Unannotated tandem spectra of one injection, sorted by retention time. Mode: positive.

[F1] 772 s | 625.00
620.411|100 620.911|59 336.326|49 598.397|47 279.094|34 201.047|31 598.899|28 621.414|26 100.076|18 423.216|14

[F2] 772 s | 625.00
620.410|100 620.911|62 598.397|61 336.326|52 598.899|39 279.094|33 201.047|31 621.413|25 100.076|18 599.402|15

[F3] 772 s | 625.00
620.410|100 598.398|87 620.912|63 598.899|57 336.327|52 279.094|36 201.047|35 621.414|27 576.386|25 100.076|23

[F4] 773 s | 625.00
598.397|100 620.410|82 598.899|66 620.911|52 336.326|44 279.094|41 576.385|40 201.047|39 599.404|26 100.076|25

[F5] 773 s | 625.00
598.398|100 598.899|65 620.411|53 576.385|52 279.094|39 201.047|37 593.403|34 576.886|33 620.912|32 599.405|26

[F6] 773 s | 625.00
598.397|100 576.385|76 598.899|64 593.403|54 576.886|46 201.047|42 279.094|42 620.411|34 100.076|27 599.406|26

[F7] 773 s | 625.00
576.385|100 598.398|92 593.403|82 576.887|61 598.900|57 279.095|50 201.047|46 554.373|33 423.217|31 100.076|31

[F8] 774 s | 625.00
576.385|100 593.403|93 598.398|64 576.886|62 201.047|48 279.094|48 554.371|43 598.899|37 423.215|33 594.407|30

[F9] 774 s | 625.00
576.385|100 593.403|94 554.371|62 576.886|60 279.094|47 201.047|46 598.398|40 554.873|36 423.216|36 100.076|32

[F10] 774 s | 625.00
576.385|100 593.403|99 554.371|92 279.094|67 201.047|62 576.886|57 554.873|52 423.215|50 100.076|37 594.407|34

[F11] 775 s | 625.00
554.371|100 593.403|81 576.385|72 279.094|70 201.047|68 554.873|56 423.216|53 576.885|42 100.076|39 532.359|36

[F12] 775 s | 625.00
554.371|100 279.094|68 593.403|67 201.047|67 554.873|55 423.216|54 576.385|47 532.359|46 100.077|41 532.861|26

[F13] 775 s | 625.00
554.371|100 279.094|89 201.046|86 593.402|83 423.215|66 532.358|65 554.873|58 100.076|48 227.129|38 532.859|35

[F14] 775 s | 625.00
593.403|100 279.094|80 532.358|74 201.047|71 554.371|60 423.216|56 100.076|45 227.129|43 511.399|42 397.222|39

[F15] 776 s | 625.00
593.404|100 279.094|60 201.047|57 532.359|55 423.216|46 511.400|46 397.222|42 415.234|40 227.128|39 100.076|33

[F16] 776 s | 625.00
593.403|100 279.094|54 201.047|50 511.399|45 423.216|43 397.223|42 227.129|41 532.359|40 415.233|35 100.076|33

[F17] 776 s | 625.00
593.403|100 279.094|54 201.047|50 423.215|42 511.399|41 397.222|40 415.234|37 227.128|36 594.407|34 532.359|33

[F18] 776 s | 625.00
593.403|100 279.094|61 201.047|59 423.216|59 227.128|38 511.399|37 100.076|37 397.223|34 594.407|33 415.234|31

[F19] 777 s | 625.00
593.404|100 423.216|95 279.094|88 201.047|84 100.076|59 510.346|42 427.357|39 511.400|37 413.325|36 270.281|36

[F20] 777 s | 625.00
423.215|100 201.047|91 279.094|89 593.403|64 100.076|58 270.280|56 352.358|53 427.358|45 413.325|34 510.346|32

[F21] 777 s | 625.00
423.216|100 201.047|84 279.094|81 270.279|59 352.358|58 100.076|49 427.358|40 413.325|32 593.405|26 443.335|25

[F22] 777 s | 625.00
423.216|100 201.047|83 279.094|74 270.280|65 352.358|52 100.076|42 413.324|28 427.357|28 443.335|23 601.471|21

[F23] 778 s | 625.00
423.216|100 201.047|85 279.094|79 270.280|57 352.359|56 100.076|46 601.469|27 413.324|25 443.336|24 427.359|22

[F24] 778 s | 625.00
423.215|100 279.094|73 201.047|68 100.076|45 270.280|42 352.358|39 601.470|27 413.325|23 443.334|23 124.088|20

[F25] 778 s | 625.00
423.215|100 279.095|78 201.047|75 100.076|45 578.440|34 270.280|26 352.359|23 601.468|22 413.324|22 348.326|21

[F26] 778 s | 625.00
423.216|100 279.094|73 201.047|70 578.440|54 100.076|46 348.326|38 601.472|25 413.325|24 615.498|22 443.335|22

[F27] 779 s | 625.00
423.215|100 279.094|74 578.440|72 201.047|69 348.327|59 100.076|47 350.342|32 615.498|26 443.335|26 601.469|23

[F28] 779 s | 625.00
423.215|100 279.094|89 201.047|85 578.440|81 348.327|76 100.076|49 615.498|33 350.343|30 579.444|25 443.335|25

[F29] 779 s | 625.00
423.216|100 348.327|82 279.094|74 201.047|69 578.439|67 100.076|49 615.496|31 350.342|30 601.474|23 124.088|22

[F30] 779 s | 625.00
423.215|100 279.094|76 201.047|70 348.327|68 578.439|60 100.076|50 615.498|25 443.336|24 601.472|23 124.088|21

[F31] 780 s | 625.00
423.215|100 279.094|78 201.047|67 348.327|50 100.076|44 578.439|42 124.088|23 601.473|22 615.496|22 443.336|21

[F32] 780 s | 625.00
423.216|100 201.047|70 279.094|69 100.076|45 348.327|35 580.456|25 578.440|23 443.334|22 124.087|20 601.473|20

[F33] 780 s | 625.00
423.216|100 279.094|70 201.047|65 100.076|44 580.454|34 443.335|20 124.087|19 424.219|18 601.471|16 348.328|16

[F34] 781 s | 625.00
423.216|100 279.094|70 201.047|62 580.455|46 100.076|45 443.336|21 424.219|18 124.087|18 601.476|17 540.464|16

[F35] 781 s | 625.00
423.215|100 279.093|69 580.456|69 201.047|64 100.076|46 443.334|23 540.464|22 250.178|21 424.219|20 581.457|20

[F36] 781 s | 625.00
423.216|100 580.455|76 201.047|72 279.094|70 100.076|45 540.463|27 250.179|27 581.457|22 443.334|21 124.087|18

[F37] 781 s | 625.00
423.215|100 580.455|89 279.094|74 201.047|73 100.076|42 250.178|32 540.463|31 581.457|27 443.335|21 124.087|19

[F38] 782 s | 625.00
423.216|100 580.455|98 279.095|74 201.047|72 100.077|43 540.463|32 250.179|32 581.458|31 443.334|20 124.087|19

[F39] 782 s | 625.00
580.455|100 423.216|87 279.094|69 201.047|59 100.076|39 581.458|29 540.462|29 250.178|22 443.334|18 124.087|17

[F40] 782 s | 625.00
580.454|100 423.216|86 279.094|63 201.047|54 100.076|38 540.463|34 581.459|33 443.335|20 124.087|15 457.351|14

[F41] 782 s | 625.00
580.455|100 423.215|81 279.094|76 201.047|68 100.076|41 540.462|34 581.458|31 443.335|20 124.088|18 424.218|15

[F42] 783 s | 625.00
580.454|100 423.215|80 201.046|66 279.093|64 100.076|37 581.458|31 540.462|31 443.333|22 124.087|20 606.482|17

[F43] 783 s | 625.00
580.454|100 423.215|99 279.094|75 201.047|68 100.076|47 540.462|35 581.457|32 606.482|24 443.335|22 601.468|18

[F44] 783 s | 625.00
580.455|100 423.215|98 201.047|90 279.094|88 100.076|50 540.463|37 581.459|32 443.333|28 606.482|26 601.468|26

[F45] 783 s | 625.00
423.215|100 580.455|90 279.094|90 201.046|83 100.076|55 601.466|45 540.463|39 443.333|28 581.458|26 606.483|26

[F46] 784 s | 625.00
201.047|100 279.094|98 601.466|84 423.215|81 100.076|56 580.455|54 443.330|36 557.439|34 602.469|28 124.088|25

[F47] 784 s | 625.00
601.465|100 423.216|84 279.094|84 201.047|83 100.076|57 557.440|55 580.455|42 443.324|38 602.470|35 374.343|35

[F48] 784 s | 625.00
601.466|100 279.094|67 557.440|65 201.046|64 423.216|63 374.342|46 100.076|45 602.470|33 443.327|29 487.413|26

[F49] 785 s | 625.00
601.465|100 557.440|95 279.094|80 374.341|77 201.047|72 423.215|59 100.076|52 487.412|42 513.414|37 443.326|34

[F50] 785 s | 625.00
557.439|100 374.342|92 601.466|77 279.094|63 201.046|63 513.412|53 487.411|52 423.215|50 100.076|45 558.443|30

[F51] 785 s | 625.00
557.439|100 374.342|97 513.412|68 487.412|61 201.047|56 279.094|55 601.466|50 423.216|44 100.076|41 496.327|35

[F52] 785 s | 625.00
374.342|100 557.438|98 513.412|88 279.094|66 487.411|60 201.046|57 496.327|50 252.196|43 100.076|42 423.216|40

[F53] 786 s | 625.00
513.413|100 557.439|80 374.342|79 279.094|70 201.047|69 487.412|52 469.386|52 252.196|45 496.327|45 100.076|40

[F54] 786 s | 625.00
513.413|100 364.358|68 469.387|68 279.094|65 201.047|56 557.439|55 374.342|53 252.196|48 496.327|45 487.413|39

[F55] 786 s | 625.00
364.358|100 513.412|71 469.386|62 201.047|49 279.094|46 252.196|36 496.328|28 100.076|28 365.361|27 557.440|27

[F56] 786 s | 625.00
364.358|100 469.386|36 513.412|33 201.047|25 365.361|24 279.094|24 425.360|20 429.373|20 100.076|18 252.196|15

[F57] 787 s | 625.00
364.357|100 365.361|27 469.387|25 429.373|20 279.094|20 201.047|18 513.413|17 425.360|16 100.076|12 338.342|9

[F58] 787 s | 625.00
364.358|100 365.361|26 429.372|22 279.094|17 201.047|17 469.387|16 425.360|13 100.076|10 338.342|10 513.413|9

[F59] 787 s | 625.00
364.357|100 365.361|25 429.372|22 279.093|17 201.046|15 425.359|11 469.386|11 100.076|10 338.342|9 513.412|6

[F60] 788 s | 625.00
364.357|100 429.372|27 365.361|24 201.047|19 279.093|19 100.076|13 425.360|10 338.341|10 441.298|9 430.375|8

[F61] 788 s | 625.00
364.357|100 429.372|32 279.093|31 201.047|31 365.361|25 100.076|20 441.298|16 457.350|11 338.342|11 443.334|10

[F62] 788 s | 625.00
364.357|100 279.093|60 201.047|54 429.372|39 100.076|35 441.298|32 365.361|23 457.349|19 443.332|18 545.453|17

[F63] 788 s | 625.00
279.094|100 201.047|92 364.358|71 441.298|60 100.076|60 429.372|38 457.348|29 443.333|27 545.455|24 124.087|20

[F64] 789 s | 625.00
201.047|100 279.094|97 441.297|72 100.076|56 457.350|35 443.333|30 364.358|29 545.453|26 124.087|23 429.374|20

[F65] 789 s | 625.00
279.094|100 201.046|93 441.298|91 100.076|64 457.349|33 443.333|32 545.456|26 124.087|25 442.302|23 559.289|22

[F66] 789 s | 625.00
279.094|100 201.047|99 441.297|93 100.076|61 457.350|32 443.333|31 545.454|24 124.087|23 442.302|22 355.070|21

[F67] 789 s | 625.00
279.094|100 441.297|99 201.047|94 100.076|65 457.350|39 443.334|29 124.087|27 442.300|26 326.341|26 545.451|23

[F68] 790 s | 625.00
441.297|100 201.046|93 279.094|91 100.076|63 457.351|36 443.332|29 326.342|27 442.302|24 124.087|22 355.071|21

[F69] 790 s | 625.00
441.299|100 279.094|90 201.047|89 100.076|56 457.350|32 326.343|29 443.334|26 442.301|25 124.087|20 559.291|19

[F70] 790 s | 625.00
441.297|100 201.047|91 279.093|85 100.076|61 457.350|36 443.334|27 442.301|24 559.289|23 124.087|21 469.385|20

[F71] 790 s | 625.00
441.298|100 201.047|82 279.094|76 100.076|55 457.350|32 443.333|28 442.302|24 124.087|21 559.289|21 545.455|18

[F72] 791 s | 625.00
441.298|100 279.094|85 201.047|79 100.076|57 457.350|34 545.453|28 443.333|26 442.301|24 559.290|22 124.088|21

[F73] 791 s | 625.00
441.297|100 279.094|84 201.047|83 100.076|52 457.350|33 545.453|30 443.334|25 442.301|25 124.087|18 613.482|18

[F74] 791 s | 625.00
441.298|100 279.094|91 201.046|90 100.076|52 457.351|37 545.453|32 613.483|26 442.301|25 443.332|24 559.290|19

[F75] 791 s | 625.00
441.298|100 279.094|66 201.047|66 100.076|45 545.454|34 457.350|28 613.482|28 442.302|26 443.333|22 559.289|18

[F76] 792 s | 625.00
441.298|100 279.094|61 201.047|60 100.076|44 613.482|30 442.301|26 545.453|26 457.349|26 443.332|18 149.024|17

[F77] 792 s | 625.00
441.298|100 201.047|58 279.094|55 100.076|40 613.482|30 442.302|26 457.350|24 545.454|19 443.333|17 149.024|16

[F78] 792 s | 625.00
441.298|100 279.094|49 201.046|46 100.076|35 442.301|25 457.350|21 613.482|20 149.024|18 355.070|18 443.332|16

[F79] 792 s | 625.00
441.298|100 279.094|48 201.046|45 100.076|33 442.302|25 355.071|24 457.351|20 149.024|16 443.331|15 613.481|13

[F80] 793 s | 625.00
441.298|100 279.094|56 201.047|54 355.070|37 100.076|33 442.302|25 371.101|23 457.351|20 429.090|17 149.024|17

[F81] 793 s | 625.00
441.298|100 355.070|55 279.094|52 201.047|49 371.102|38 100.076|32 429.088|28 341.019|27 442.301|27 281.051|23

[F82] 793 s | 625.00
441.298|100 355.070|68 371.101|46 201.047|46 279.093|45 429.089|38 341.018|34 100.076|29 281.052|28 442.301|26

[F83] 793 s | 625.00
441.298|100 355.070|71 371.102|55 429.089|47 341.018|42 201.047|40 279.094|40 350.342|31 281.051|31 100.076|30

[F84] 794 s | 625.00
441.298|100 355.070|76 350.342|65 371.101|62 429.089|52 341.018|43 279.094|43 201.047|40 281.052|33 100.076|28

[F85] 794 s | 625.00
350.343|100 441.298|87 355.070|66 371.102|48 429.089|42 341.018|39 201.046|34 279.094|33 281.052|30 100.076|24

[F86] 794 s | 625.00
350.342|100 441.298|59 355.071|42 371.101|28 351.346|24 279.094|24 429.089|23 201.046|23 341.018|22 340.358|19

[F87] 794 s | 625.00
350.342|100 441.298|42 340.357|27 355.070|24 351.345|24 279.094|18 201.047|18 371.101|17 429.089|13 100.076|12

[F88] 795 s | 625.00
350.342|100 340.358|41 441.298|36 351.345|23 279.094|16 355.070|15 201.046|15 100.076|10 371.101|10 442.301|10

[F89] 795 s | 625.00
350.342|100 340.358|63 441.297|38 351.345|23 279.094|19 201.047|16 341.361|15 284.295|15 366.373|12 100.076|11

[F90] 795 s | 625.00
350.342|100 340.358|98 441.298|51 284.295|38 366.374|33 351.346|23 341.361|22 279.094|18 201.047|18 621.434|14

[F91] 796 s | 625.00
340.358|100 350.342|65 284.295|64 366.373|56 441.298|49 341.361|23 201.047|17 279.094|17 621.433|16 351.346|15

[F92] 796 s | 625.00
284.295|100 366.373|94 340.358|90 441.298|51 350.342|40 367.377|24 341.361|20 621.434|20 285.298|20 362.342|18

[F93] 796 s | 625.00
284.295|100 366.373|93 340.357|50 441.297|38 367.376|23 285.299|20 362.342|19 621.433|16 350.342|15 279.093|12

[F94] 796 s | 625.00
284.295|100 366.373|96 441.298|37 340.358|30 367.377|24 285.299|21 362.342|20 621.433|14 279.093|11 442.302|10

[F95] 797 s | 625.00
284.295|100 366.373|98 441.297|37 367.377|24 362.342|21 285.298|19 340.358|17 621.434|14 201.046|10 149.023|10

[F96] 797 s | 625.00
284.295|100 366.373|97 441.298|43 367.377|24 362.342|21 285.298|19 201.047|14 279.094|14 621.433|13 149.024|12

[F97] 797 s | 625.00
284.295|100 366.373|99 441.298|65 367.376|25 362.342|22 201.047|20 279.094|20 285.298|19 149.024|18 442.301|16

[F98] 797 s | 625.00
441.298|100 284.295|92 366.373|87 279.094|31 201.046|30 149.024|29 442.301|24 100.076|23 367.377|22 362.342|21

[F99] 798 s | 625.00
441.298|100 366.373|48 284.295|47 279.094|38 201.046|36 149.024|31 442.301|27 100.076|26 494.253|14 443.329|12

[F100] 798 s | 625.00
441.298|100 279.094|39 149.024|36 201.047|35 100.076|29 442.301|28 366.373|28 284.295|21 494.253|16 621.433|11

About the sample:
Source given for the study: cover crops
Material: root exudate
Setting: hydroponic
Method: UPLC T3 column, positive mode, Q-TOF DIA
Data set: CoverCrop RootExudates LCMS/MS DIA
Keywords: cover crops, root exudates
MassIVE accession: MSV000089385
